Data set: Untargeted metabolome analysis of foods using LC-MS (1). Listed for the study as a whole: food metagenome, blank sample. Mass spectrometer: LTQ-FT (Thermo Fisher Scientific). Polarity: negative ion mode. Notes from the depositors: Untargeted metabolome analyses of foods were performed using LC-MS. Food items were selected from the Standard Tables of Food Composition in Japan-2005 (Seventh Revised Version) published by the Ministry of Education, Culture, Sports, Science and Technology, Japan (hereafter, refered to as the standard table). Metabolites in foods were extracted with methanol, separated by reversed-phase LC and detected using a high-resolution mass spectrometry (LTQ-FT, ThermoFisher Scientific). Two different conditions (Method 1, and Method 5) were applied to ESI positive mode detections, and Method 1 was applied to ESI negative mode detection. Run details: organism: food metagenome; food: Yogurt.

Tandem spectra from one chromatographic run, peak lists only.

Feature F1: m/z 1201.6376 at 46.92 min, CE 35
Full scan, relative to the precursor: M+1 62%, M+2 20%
(799.5450,4%),(800.5339,1%),(930.5919,13%),(931.7003,5%),(1010.5542,34%),(1011.6168,16%),(1028.4373,8%),(1029.6359,2%),(1045.6136,1%),(1070.6862,1%),(1141.5063,2%),(1142.6599,1%),(1159.7273,2%),(1160.7754,1%),(1166.5730,5%),(1167.6997,3%),(1183.6255,100%),(1184.6364,55%),(1185.5504,3%)

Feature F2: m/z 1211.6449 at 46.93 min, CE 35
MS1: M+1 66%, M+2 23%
(477.3604,5%),(488.3805,1%),(592.4528,2%),(600.4020,3%),(607.4620,8%),(618.5207,1%),(635.4042,2%),(703.5710,3%),(721.4836,21%),(772.4158,3%),(789.4294,1%),(836.5028,10%),(867.6112,3%),(869.6456,3%),(876.6296,2%),(884.4515,1%),(886.6454,1%),(982.6227,14%),(990.5571,16%),(999.4965,2%),(1078.6299,10%),(1096.5532,100%),(1193.5809,43%)

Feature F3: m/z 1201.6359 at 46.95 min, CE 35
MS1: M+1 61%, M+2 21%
(799.6251,4%),(930.5752,10%),(1010.5454,40%),(1028.5334,6%),(1045.5474,1%),(1052.6646,1%),(1070.5944,1%),(1141.6631,2%),(1159.5955,3%),(1166.6820,4%),(1183.6049,100%),(1184.5818,6%)

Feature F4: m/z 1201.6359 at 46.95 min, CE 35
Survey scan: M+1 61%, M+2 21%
(799.5657,3%),(930.6122,13%),(931.7173,4%),(1010.5854,33%),(1011.5491,14%),(1028.5353,5%),(1029.6727,2%),(1070.5276,2%),(1141.6727,2%),(1142.6393,1%),(1159.7184,4%),(1166.7382,4%),(1167.7037,3%),(1183.6584,100%),(1184.6282,48%),(1185.5754,2%)

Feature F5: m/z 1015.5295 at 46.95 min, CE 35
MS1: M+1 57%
(608.4703,4%),(609.5266,5%),(610.4407,1%),(638.4556,7%),(639.4467,7%),(640.4994,3%),(698.4897,2%),(699.4297,5%),(700.4672,4%),(715.4357,7%),(716.4926,19%),(717.4388,15%),(718.4635,3%),(786.5669,2%),(970.6464,1%),(986.5449,99%),(987.5824,100%),(998.5811,16%),(999.5201,21%),(1000.5516,2%)

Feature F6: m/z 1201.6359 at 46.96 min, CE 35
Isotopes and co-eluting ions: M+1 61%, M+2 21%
(799.6040,2%),(800.5925,2%),(930.8589,4%),(931.6659,8%),(932.5588,3%),(1010.8226,7%),(1011.6125,25%),(1012.5427,8%),(1028.7726,2%),(1029.5940,4%),(1030.6078,1%),(1071.5980,2%),(1142.7549,3%),(1160.6992,2%),(1161.7321,1%),(1167.5367,4%),(1168.6531,2%),(1184.6307,100%),(1185.5920,33%),(1186.7097,2%)

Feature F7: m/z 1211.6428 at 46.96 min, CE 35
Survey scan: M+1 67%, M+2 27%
(477.3553,5%),(488.4358,3%),(592.4407,2%),(600.5199,3%),(607.4363,8%),(618.5081,2%),(635.4408,2%),(703.4781,3%),(721.4819,21%),(772.3344,3%),(789.4053,2%),(818.4604,1%),(836.5454,9%),(852.5748,1%),(867.4794,3%),(869.6100,4%),(876.5571,2%),(972.5573,2%),(982.5270,11%),(990.6011,17%),(999.7135,2%),(1078.6379,11%),(1096.5428,100%),(1193.5907,48%)

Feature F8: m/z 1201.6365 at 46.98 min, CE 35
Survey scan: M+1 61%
(799.5280,5%),(800.6739,1%),(930.6277,13%),(931.6575,5%),(1010.5394,33%),(1011.5701,17%),(1028.5833,5%),(1029.6675,2%),(1070.5200,2%),(1141.6523,2%),(1142.6367,1%),(1159.6179,3%),(1160.5688,1%),(1166.6385,4%),(1167.7664,2%),(1183.6687,100%),(1184.5947,54%),(1185.5615,3%)

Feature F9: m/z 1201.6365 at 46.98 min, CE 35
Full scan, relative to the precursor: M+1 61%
(799.6661,1%),(800.5936,2%),(930.6199,3%),(931.6133,10%),(932.5641,3%),(1011.4402,33%),(1012.6268,9%),(1028.4929,1%),(1029.5220,5%),(1030.5034,1%),(1071.5381,1%),(1142.7977,2%),(1160.6642,4%),(1167.7148,5%),(1168.7471,2%),(1184.6416,100%),(1185.6146,41%),(1186.7070,3%)

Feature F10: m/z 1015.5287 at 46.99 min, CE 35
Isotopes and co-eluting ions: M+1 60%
(608.4684,4%),(609.4834,4%),(638.4250,5%),(639.4535,8%),(640.4861,2%),(698.3900,3%),(699.5121,5%),(700.4839,2%),(715.4546,9%),(716.4314,21%),(717.5135,12%),(718.5197,2%),(773.3813,1%),(786.5659,1%),(969.5325,2%),(985.9766,11%),(986.6003,100%),(987.5659,80%),(998.5406,23%),(999.5437,18%),(1000.3921,2%)

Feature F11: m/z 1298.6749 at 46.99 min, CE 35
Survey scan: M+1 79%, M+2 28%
(477.3629,3%),(545.3793,3%),(592.5294,2%),(607.4038,3%),(657.5106,3%),(721.5295,12%),(829.5076,3%),(836.4845,10%),(867.3390,3%),(926.6440,2%),(983.4404,2%),(999.4215,2%),(1039.5593,6%),(1047.7224,14%),(1051.4550,4%),(1059.5809,5%),(1069.6326,8%),(1077.5778,5%),(1098.6810,3%),(1135.5311,8%),(1147.5073,4%),(1153.5679,100%),(1165.5483,54%),(1183.6086,59%),(1250.6763,6%),(1262.6736,3%),(1268.6984,13%),(1280.5063,98%)

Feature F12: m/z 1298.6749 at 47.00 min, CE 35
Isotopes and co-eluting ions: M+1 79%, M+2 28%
(477.4685,3%),(545.4418,3%),(705.4881,4%),(721.5577,17%),(836.4973,12%),(837.4839,5%),(999.5895,3%),(1039.5736,8%),(1040.6594,5%),(1047.6383,14%),(1048.6606,8%),(1059.5747,6%),(1069.5897,6%),(1070.6338,4%),(1135.6210,7%),(1136.6638,5%),(1147.7366,4%),(1153.6272,100%),(1154.7172,63%),(1165.6538,56%),(1166.6750,34%),(1183.6179,70%),(1184.6799,37%),(1250.5607,6%),(1268.7286,11%),(1269.7634,6%),(1280.5708,95%),(1281.6469,60%)

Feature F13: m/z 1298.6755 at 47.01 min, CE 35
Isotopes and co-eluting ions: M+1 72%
(477.2951,2%),(545.4149,4%),(557.3658,2%),(607.4359,4%),(657.5416,3%),(703.3990,3%),(721.4681,14%),(829.5740,3%),(836.4028,10%),(867.3517,4%),(926.4902,3%),(983.4969,2%),(1039.4395,8%),(1047.5320,13%),(1051.5739,2%),(1059.6855,6%),(1069.6323,6%),(1077.6462,4%),(1098.5188,2%),(1135.6190,6%),(1147.6643,4%),(1153.5607,99%),(1165.5636,63%),(1183.5846,62%),(1250.6827,9%),(1262.6342,4%),(1268.5591,10%),(1280.5613,100%)

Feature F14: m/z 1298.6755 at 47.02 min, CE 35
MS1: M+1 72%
(592.3034,4%),(607.3223,4%),(721.4839,15%),(722.5598,3%),(829.4573,4%),(836.4790,14%),(837.4889,6%),(867.6039,5%),(1039.5461,6%),(1047.5809,11%),(1048.6201,9%),(1059.6025,5%),(1060.7302,5%),(1069.5593,7%),(1077.5520,4%),(1135.7590,5%),(1136.6375,4%),(1153.5850,100%),(1154.5771,67%),(1165.5923,58%),(1166.6459,43%),(1183.5995,64%),(1184.5878,44%),(1250.5127,5%),(1268.6840,10%),(1269.7009,9%),(1280.5203,97%),(1281.5913,79%)

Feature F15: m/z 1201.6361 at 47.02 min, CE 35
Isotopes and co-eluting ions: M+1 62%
(800.5336,3%),(930.5354,2%),(931.6178,10%),(932.6404,3%),(1010.8441,7%),(1011.6060,25%),(1012.6483,10%),(1028.5117,1%),(1029.5334,5%),(1046.6071,2%),(1071.6862,1%),(1142.4221,2%),(1143.7385,1%),(1160.5774,3%),(1161.7537,1%),(1167.5530,4%),(1168.5750,2%),(1184.6086,100%),(1185.6465,36%),(1186.7415,2%)

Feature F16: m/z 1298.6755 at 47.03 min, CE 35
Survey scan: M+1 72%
(721.4163,7%),(722.4513,6%),(837.5295,7%),(1000.5529,3%),(1040.5923,7%),(1047.8990,3%),(1048.6903,11%),(1049.6472,2%),(1060.6217,4%),(1070.5811,4%),(1078.5315,4%),(1136.6064,4%),(1137.6345,2%),(1148.6110,2%),(1153.9714,25%),(1154.6614,68%),(1155.6833,23%),(1166.4929,55%),(1167.6189,15%),(1184.0247,16%),(1184.6670,51%),(1185.6016,14%),(1251.6091,5%),(1252.6643,2%),(1269.6702,9%),(1270.7120,3%),(1281.5664,100%),(1282.5797,27%)

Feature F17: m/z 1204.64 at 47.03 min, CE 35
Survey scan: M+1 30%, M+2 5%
(800.6340,2%),(801.5624,2%),(931.8120,3%),(932.6339,8%),(933.6508,1%),(1010.8483,2%),(1011.7615,8%),(1012.5513,25%),(1013.5879,6%),(1029.5400,1%),(1030.5573,4%),(1031.6437,1%),(1143.6017,2%),(1161.6980,3%),(1168.5615,5%),(1169.6016,1%),(1185.5741,100%),(1186.6140,25%),(1187.7458,2%)

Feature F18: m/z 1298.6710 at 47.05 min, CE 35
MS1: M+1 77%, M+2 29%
(477.3015,4%),(545.4550,4%),(592.5078,3%),(607.5182,3%),(657.5447,3%),(675.3561,3%),(703.4463,2%),(721.4618,13%),(829.5031,2%),(836.4791,11%),(867.5718,5%),(943.5829,2%),(983.5822,2%),(999.5690,3%),(1039.5377,7%),(1047.6736,13%),(1051.5691,3%),(1059.6350,6%),(1069.6105,6%),(1077.6470,6%),(1135.6959,7%),(1153.6042,100%),(1165.6499,57%),(1183.5681,61%),(1250.5835,7%),(1262.7126,3%),(1268.6039,7%),(1280.5225,99%)

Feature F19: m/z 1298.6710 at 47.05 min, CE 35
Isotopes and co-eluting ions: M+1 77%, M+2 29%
(721.4468,16%),(722.5748,5%),(836.5257,10%),(837.5311,3%),(867.3881,3%),(1039.4779,6%),(1040.5077,4%),(1047.5311,12%),(1048.7015,8%),(1059.5494,5%),(1060.7058,3%),(1069.6368,6%),(1070.6104,4%),(1077.6936,3%),(1135.7170,4%),(1136.7135,5%),(1153.5948,82%),(1154.7238,48%),(1165.6250,51%),(1166.6322,31%),(1183.6501,61%),(1184.6591,32%),(1250.5474,5%),(1251.6534,4%),(1268.5857,9%),(1269.6378,6%),(1280.6320,100%),(1281.6730,48%)

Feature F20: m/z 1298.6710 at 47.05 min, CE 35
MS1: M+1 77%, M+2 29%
(721.4868,6%),(722.4478,6%),(723.5596,3%),(836.6850,3%),(837.5412,7%),(1040.5461,5%),(1047.8240,4%),(1048.6230,7%),(1049.6411,4%),(1052.6095,4%),(1060.5278,5%),(1070.5233,5%),(1136.6711,5%),(1148.4644,4%),(1153.7239,11%),(1154.6298,72%),(1155.6198,32%),(1166.0059,7%),(1166.6453,43%),(1167.5754,19%),(1183.9646,12%),(1184.6351,55%),(1185.5883,16%),(1251.5724,7%),(1269.6633,9%),(1270.6774,3%),(1281.5789,100%),(1282.5825,28%)

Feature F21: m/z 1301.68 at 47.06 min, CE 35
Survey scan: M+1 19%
(721.6542,4%),(722.5095,5%),(723.4711,4%),(837.7354,6%),(838.6078,2%),(1041.8013,4%),(1048.7000,2%),(1049.6198,8%),(1061.6340,3%),(1071.5988,4%),(1137.5369,3%),(1149.6664,2%),(1153.7910,5%),(1155.0209,30%),(1155.7075,57%),(1156.6233,19%),(1167.0101,16%),(1167.6584,40%),(1168.6997,12%),(1183.7808,2%),(1184.7539,9%),(1185.6377,50%),(1186.6106,13%),(1252.5577,5%),(1270.6084,9%),(1271.7441,3%),(1282.5698,100%),(1283.6077,24%)

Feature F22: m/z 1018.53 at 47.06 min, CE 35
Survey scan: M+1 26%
(608.4348,2%),(609.4683,2%),(610.5504,3%),(638.4137,4%),(639.4730,7%),(640.5582,4%),(698.7490,1%),(699.4489,2%),(700.4090,3%),(701.4543,2%),(715.4771,3%),(716.6774,8%),(717.4597,12%),(718.5472,11%),(719.4017,1%),(775.5129,1%),(857.5974,1%),(969.4164,1%),(970.5647,1%),(971.6969,1%),(985.6560,1%),(987.4927,63%),(988.5542,100%),(999.4974,8%),(1000.5668,24%),(1001.5844,2%)

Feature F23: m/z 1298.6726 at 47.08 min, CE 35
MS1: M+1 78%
(721.3519,4%),(722.5039,8%),(836.5691,4%),(837.5334,8%),(1040.6218,5%),(1047.6233,3%),(1048.5962,11%),(1049.6940,3%),(1060.6954,4%),(1070.5461,6%),(1078.7133,3%),(1136.6709,5%),(1148.5325,3%),(1154.0354,21%),(1154.6760,72%),(1155.6492,22%),(1165.9595,9%),(1166.6483,47%),(1167.6987,16%),(1184.0177,17%),(1184.6964,44%),(1185.7390,14%),(1251.5591,5%),(1263.6427,3%),(1269.6875,11%),(1270.7279,4%),(1281.5514,100%),(1282.6879,29%)

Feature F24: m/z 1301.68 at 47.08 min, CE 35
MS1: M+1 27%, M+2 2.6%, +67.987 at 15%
(721.5378,4%),(722.4633,7%),(723.5013,6%),(837.5074,4%),(838.5676,5%),(1041.5614,6%),(1048.6100,3%),(1049.6646,9%),(1061.6069,3%),(1071.6195,5%),(1137.6831,4%),(1153.8127,5%),(1154.7484,17%),(1155.6333,76%),(1156.6921,22%),(1165.6990,3%),(1166.5790,6%),(1167.6509,50%),(1168.7441,14%),(1184.8810,12%),(1185.6664,54%),(1186.7164,11%),(1252.6160,5%),(1264.5632,4%),(1270.6447,10%),(1271.6952,4%),(1282.5927,100%),(1283.7344,24%)

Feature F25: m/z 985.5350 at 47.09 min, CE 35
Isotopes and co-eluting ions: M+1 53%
(468.4905,1%),(486.5166,1%),(516.4426,1%),(711.3917,3%),(741.4334,3%),(824.5720,2%),(925.5792,6%),(937.5618,3%),(955.5564,100%),(967.5186,13%)

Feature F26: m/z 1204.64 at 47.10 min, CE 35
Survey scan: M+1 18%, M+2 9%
(799.4948,1%),(801.5992,2%),(931.7396,4%),(932.6340,8%),(933.6163,1%),(1011.4850,6%),(1012.5112,25%),(1013.6396,7%),(1029.8463,2%),(1030.5642,4%),(1047.6964,1%),(1072.5979,1%),(1143.5569,2%),(1161.7783,3%),(1168.6162,4%),(1185.5923,100%),(1186.6133,29%),(1187.4111,1%)

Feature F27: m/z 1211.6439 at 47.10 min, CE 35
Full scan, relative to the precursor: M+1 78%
(459.5078,3%),(477.3755,7%),(592.6702,3%),(607.4438,8%),(608.5833,4%),(618.7361,2%),(635.5051,3%),(703.5849,4%),(721.4584,20%),(722.3925,9%),(772.3414,5%),(773.3453,3%),(836.3639,8%),(837.3400,8%),(867.7096,4%),(869.4822,3%),(982.6288,16%),(983.5952,9%),(990.2639,7%),(991.2755,10%),(991.9150,4%),(999.7296,2%),(1078.5726,10%),(1079.4075,5%),(1096.5670,100%),(1097.5924,59%),(1193.5587,52%),(1194.5217,32%)

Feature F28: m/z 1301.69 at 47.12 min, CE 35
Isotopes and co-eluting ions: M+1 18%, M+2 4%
(721.5221,3%),(722.4482,7%),(723.5754,5%),(837.4909,5%),(838.5140,3%),(1040.5786,3%),(1041.5449,4%),(1048.5166,4%),(1049.6445,8%),(1061.5886,5%),(1071.6431,4%),(1079.5616,3%),(1137.5801,6%),(1153.7400,3%),(1154.8708,21%),(1155.6091,67%),(1156.6715,20%),(1166.6984,8%),(1167.6572,45%),(1168.7072,11%),(1185.4519,64%),(1186.5529,15%),(1252.5444,6%),(1264.6071,3%),(1270.0581,3%),(1270.7284,10%),(1282.5671,100%),(1283.5809,20%)

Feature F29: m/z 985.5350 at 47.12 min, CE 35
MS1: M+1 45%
(498.4006,1%),(516.4342,1%),(711.5549,3%),(741.5813,3%),(824.5122,2%),(925.5731,6%),(937.5719,3%),(955.5444,100%),(967.6218,12%)

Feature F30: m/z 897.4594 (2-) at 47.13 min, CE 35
(846.4026,2%),(875.5839,100%),(879.5345,3%),(880.7440,2%)

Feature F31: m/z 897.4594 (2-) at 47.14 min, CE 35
(875.7166,100%)

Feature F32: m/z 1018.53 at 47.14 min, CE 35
(608.6354,2%),(609.5317,3%),(610.3298,2%),(611.5205,2%),(638.4584,4%),(639.4626,4%),(640.4052,4%),(698.6626,2%),(699.4825,1%),(700.3335,4%),(715.4952,3%),(716.4523,10%),(717.4860,16%),(718.4907,10%),(719.4816,1%),(774.3164,1%),(786.4062,2%),(788.4862,1%),(856.6571,1%),(970.5435,2%),(987.4871,100%),(988.5525,56%),(999.4580,19%),(1000.5945,14%),(1001.5929,1%)

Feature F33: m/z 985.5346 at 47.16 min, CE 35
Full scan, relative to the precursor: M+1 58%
(468.3236,1%),(711.5792,3%),(741.5465,3%),(824.5183,2%),(925.7284,7%),(937.5133,2%),(938.4623,1%),(955.5271,100%),(967.6426,12%)

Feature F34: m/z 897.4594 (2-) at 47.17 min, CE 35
(853.5521,2%),(875.4609,100%)

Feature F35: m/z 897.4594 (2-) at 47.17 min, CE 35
(875.7672,100%)

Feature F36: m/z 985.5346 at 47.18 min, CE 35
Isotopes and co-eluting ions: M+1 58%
(468.3073,2%),(498.4030,2%),(711.5107,2%),(741.5104,5%),(742.5024,2%),(824.5056,2%),(825.6931,1%),(925.6005,4%),(926.6091,4%),(937.5327,3%),(938.4927,2%),(955.5870,100%),(956.5638,62%),(967.5745,11%),(968.5120,8%)

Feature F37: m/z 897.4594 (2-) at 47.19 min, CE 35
(876.0260,100%)

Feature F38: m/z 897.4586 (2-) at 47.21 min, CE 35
(875.7083,100%)

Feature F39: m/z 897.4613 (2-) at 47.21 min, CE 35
(875.5041,100%)

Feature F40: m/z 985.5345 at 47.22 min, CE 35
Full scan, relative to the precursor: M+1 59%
(486.3638,1%),(498.3376,2%),(516.3551,1%),(608.5382,1%),(711.5016,3%),(712.6381,1%),(741.4337,4%),(742.4175,3%),(824.4681,3%),(825.4377,2%),(925.6074,3%),(926.7196,4%),(937.6523,2%),(938.6473,2%),(955.5596,100%),(956.5576,75%),(967.4974,12%),(968.5438,10%)

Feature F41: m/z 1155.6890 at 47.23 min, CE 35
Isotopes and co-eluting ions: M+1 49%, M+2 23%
(468.4854,2%),(530.9558,1%),(573.5700,4%),(615.4188,2%),(626.6997,1%),(668.4901,4%),(678.6065,17%),(686.6171,14%),(765.6848,4%),(766.6440,7%),(782.5687,12%),(783.5052,20%),(791.5566,4%),(799.5300,2%),(800.4868,62%),(895.6039,3%),(896.6588,2%),(928.6046,4%),(965.4880,2%),(992.6663,2%),(1009.6101,13%),(1040.6423,2%),(1041.7084,10%),(1119.5723,3%),(1120.6072,6%),(1121.7048,27%),(1137.6348,27%),(1138.7263,100%)

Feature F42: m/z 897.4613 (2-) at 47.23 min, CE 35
(875.5594,38%),(876.2404,100%)

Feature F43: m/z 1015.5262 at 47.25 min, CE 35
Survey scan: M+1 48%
(608.5847,6%),(638.5211,8%),(697.3275,1%),(698.4647,4%),(715.4806,19%),(716.4396,3%),(785.5999,2%),(968.5403,1%),(985.5723,100%),(997.5100,16%),(998.4641,2%)

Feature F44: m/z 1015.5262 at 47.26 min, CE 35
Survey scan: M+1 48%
(316.3356,1%),(608.5233,7%),(609.5719,2%),(620.4756,1%),(638.4828,10%),(639.5134,3%),(697.4902,1%),(698.4940,6%),(699.5457,2%),(715.4934,23%),(716.5168,15%),(717.5760,1%),(785.4764,1%),(968.5391,1%),(985.6011,100%),(986.5714,67%),(997.5698,18%),(998.5325,13%),(999.5028,1%)

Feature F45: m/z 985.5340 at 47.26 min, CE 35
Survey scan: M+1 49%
(468.2997,2%),(486.3359,2%),(498.5092,2%),(516.4487,2%),(711.4612,3%),(712.6846,2%),(741.4761,4%),(742.4955,2%),(824.4950,2%),(925.5442,6%),(926.6969,6%),(937.4930,2%),(938.5323,2%),(955.5703,100%),(956.5813,80%),(967.5291,14%),(968.6372,11%)

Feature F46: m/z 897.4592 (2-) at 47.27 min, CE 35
(875.9661,100%)

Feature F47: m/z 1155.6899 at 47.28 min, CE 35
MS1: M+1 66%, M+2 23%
(599.4174,2%),(678.4423,9%),(685.9213,3%),(686.6306,28%),(765.5171,4%),(766.4957,4%),(782.6400,15%),(783.6104,29%),(791.3802,6%),(800.6428,40%),(878.9233,4%),(895.2224,3%),(896.2776,2%),(913.5620,3%),(928.1063,3%),(928.7617,3%),(947.6415,4%),(965.3933,3%),(992.6711,4%),(1009.6154,15%),(1041.6357,9%),(1103.6071,4%),(1119.9382,7%),(1121.0129,13%),(1121.8101,23%),(1137.0046,2%),(1137.7368,32%),(1138.6704,100%)

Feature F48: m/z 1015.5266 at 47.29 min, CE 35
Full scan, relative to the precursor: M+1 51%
(608.5493,4%),(638.5522,8%),(697.6938,2%),(698.4422,4%),(715.4362,21%),(716.4290,4%),(968.6895,2%),(985.5527,100%),(997.5499,17%),(998.5046,2%)

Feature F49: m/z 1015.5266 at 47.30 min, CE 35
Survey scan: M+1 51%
(316.1888,1%),(608.4980,7%),(609.4652,2%),(638.4536,8%),(639.5278,2%),(697.5004,1%),(698.4608,5%),(699.4557,2%),(715.4674,23%),(716.4432,14%),(717.4622,1%),(772.4349,1%),(785.5197,2%),(968.4849,1%),(985.5476,100%),(986.5826,72%),(997.5476,16%),(998.5765,16%),(999.6292,2%)

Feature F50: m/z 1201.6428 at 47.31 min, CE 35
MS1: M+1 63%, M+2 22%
(702.6579,1%),(799.5466,7%),(930.6058,9%),(1010.5253,41%),(1028.6531,4%),(1045.7689,1%),(1052.3740,1%),(1141.4880,2%),(1159.6660,2%),(1166.5546,5%),(1183.5822,100%),(1184.5735,8%)

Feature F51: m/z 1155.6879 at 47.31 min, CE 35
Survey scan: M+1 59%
(468.4708,5%),(573.4200,4%),(581.4390,2%),(668.6115,2%),(677.7672,3%),(678.5894,7%),(686.5071,11%),(766.5833,10%),(782.5915,11%),(783.5179,26%),(791.6465,5%),(800.4387,37%),(862.7567,2%),(928.7479,7%),(965.8733,2%),(981.8093,2%),(992.7368,4%),(1009.8806,8%),(1041.7291,4%),(1090.3994,2%),(1103.4034,3%),(1119.5342,4%),(1120.4292,4%),(1121.5984,18%),(1136.8031,2%),(1137.6389,14%),(1138.6936,100%),(1140.0518,3%)
